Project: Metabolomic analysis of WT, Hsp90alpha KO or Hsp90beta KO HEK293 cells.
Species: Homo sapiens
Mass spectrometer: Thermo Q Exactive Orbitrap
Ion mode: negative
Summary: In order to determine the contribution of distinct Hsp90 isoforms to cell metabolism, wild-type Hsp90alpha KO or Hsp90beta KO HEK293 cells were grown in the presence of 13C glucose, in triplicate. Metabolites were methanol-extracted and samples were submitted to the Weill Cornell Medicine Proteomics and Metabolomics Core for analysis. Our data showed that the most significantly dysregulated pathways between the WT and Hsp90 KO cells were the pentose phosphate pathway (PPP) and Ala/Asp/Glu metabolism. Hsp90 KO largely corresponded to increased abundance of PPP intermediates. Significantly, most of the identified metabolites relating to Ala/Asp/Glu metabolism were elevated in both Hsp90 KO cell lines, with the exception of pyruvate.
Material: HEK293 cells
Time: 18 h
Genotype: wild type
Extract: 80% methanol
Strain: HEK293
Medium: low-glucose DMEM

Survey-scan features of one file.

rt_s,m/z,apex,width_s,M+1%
846,131.083,4.2e5,19,-
847,216.928,6.7e5,31,-
847,306.077,4.0e5,151,-
848,89.024,3.0e6,32,-
850,261.073,3.5e6,13,11
851,168.981,2.5e6,14,-
852,96.970,4.6e6,58,-
855,247.057,1.7e6,12,9
855,354.061,4.1e5,27,11
856,401.050,6.4e5,12,10
859,96.960,4.2e6,6,-
859,128.035,4.0e6,17,-
859,194.937,1.5e6,26,-
861,169.985,6.5e5,15,-
861,166.975,4.2e5,15,7
863,128.035,4.1e6,13,-
863,112.986,2.1e6,29,-
863,177.040,1.8e6,13,-
863,267.953,1.5e6,13,-
863,264.943,8.8e5,14,7
863,216.909,7.1e5,13,-
863,442.017,5.8e5,19,15
864,194.928,1.4e7,13,0
864,96.960,5.6e6,11,-
866,408.012,5.3e5,19,12
868,402.995,6.4e5,20,15
869,482.961,2.8e6,22,14
869,487.978,2.3e6,22,12
869,484.968,8.5e5,22,-
869,485.972,7.1e5,22,49
869,281.038,5.3e5,28,-
878,112.986,1.9e6,6,-
878,177.040,1.6e6,6,-
880,481.977,8.4e5,22,13
884,89.024,2.8e6,18,-
884,177.040,1.6e6,6,-
886,138.020,4.2e6,21,-
887,128.035,3.9e6,12,-
889,191.020,2.9e7,24,11
889,89.025,2.7e6,6,-
889,112.986,2.0e6,28,-
889,111.009,7.3e5,35,-
889,87.009,6.9e5,265,-
889,195.033,5.2e5,22,-
892,177.040,1.7e6,41,-
892,155.002,4.5e5,18,-
893,345.009,2.2e6,35,-
893,338.989,1.2e6,31,10
893,341.999,5.1e5,31,-
895,128.035,4.0e6,9,-
897,173.009,1.5e6,15,12
897,129.019,7.1e5,26,-
898,145.098,1.4e6,5,-
898,189.041,4.3e5,19,10
905,128.035,3.8e6,8,-
906,138.020,4.1e6,8,-
909,96.970,2.8e6,108,-
911,155.002,4.0e5,13,-
912,145.098,8.4e6,14,7
914,138.020,4.1e6,9,-
914,216.928,5.8e5,41,-
914,265.057,4.0e5,23,-
915,422.088,1.0e6,14,19
918,304.079,9.2e5,14,13
920,138.020,4.2e6,10,-
924,173.104,1.1e6,5,-
929,521.983,4.8e5,19,15
930,173.104,4.0e6,6,-
939,173.104,6.5e6,18,7
939,131.083,4.4e5,19,7
940,271.081,5.3e5,23,6
940,255.108,4.8e5,23,9
953,89.025,2.7e6,5,-
957,138.020,4.3e6,54,-
957,248.023,2.5e6,19,12
958,128.035,3.5e6,9,-
958,89.024,2.8e6,17,-
958,204.034,8.6e5,22,12
965,115.040,7.7e5,259,-
967,155.002,4.0e5,12,-
971,89.024,2.7e6,26,-
977,178.973,9.4e5,75,-
982,89.025,2.8e6,5,-
987,155.002,4.2e5,8,-
994,179.014,8.2e5,126,-
994,155.002,4.1e5,5,-
999,116.929,1.9e6,69,-
1003,194.906,6.2e5,33,-
1003,134.895,3.8e5,56,-
1007,179.014,8.4e5,56,-
1016,128.035,3.6e6,57,-
1016,112.986,2.1e6,143,-
1017,89.024,2.7e6,32,-
1017,124.040,5.4e5,414,9
1021,320.062,1.5e7,16,13
1021,302.052,3.5e6,15,13
1021,342.044,1.7e6,20,14
1021,418.040,4.6e5,15,13
1021,440.022,4.2e5,22,14
1021,663.120,4.1e5,11,29
1022,419.988,1.3e6,14,20
1022,75.009,7.1e5,295,-
1023,138.020,4.4e6,35,-
1025,177.040,1.9e6,111,-
1031,155.002,4.1e5,10,-
1035,155.002,3.9e5,18,-
1039,221.025,1.0e6,196,-
1040,121.030,8.0e5,160,-
1041,128.035,3.3e6,13,-
1041,177.040,1.8e6,13,-
1045,89.024,2.6e6,20,-
1048,141.017,4.7e6,117,5
1048,89.025,2.6e6,5,-
1177,141.017,4.7e5,6,-
1187,96.970,4.7e5,6,-
1187,119.035,4.5e5,6,-
1195,98.025,5.3e5,5,-
1196,117.019,8.7e5,5,5
1196,126.965,8.2e5,15,-
1196,133.014,4.7e5,15,-
1199,83.025,2.7e6,8,-
1199,96.970,4.7e5,7,-
1206,75.009,1.4e6,11,-
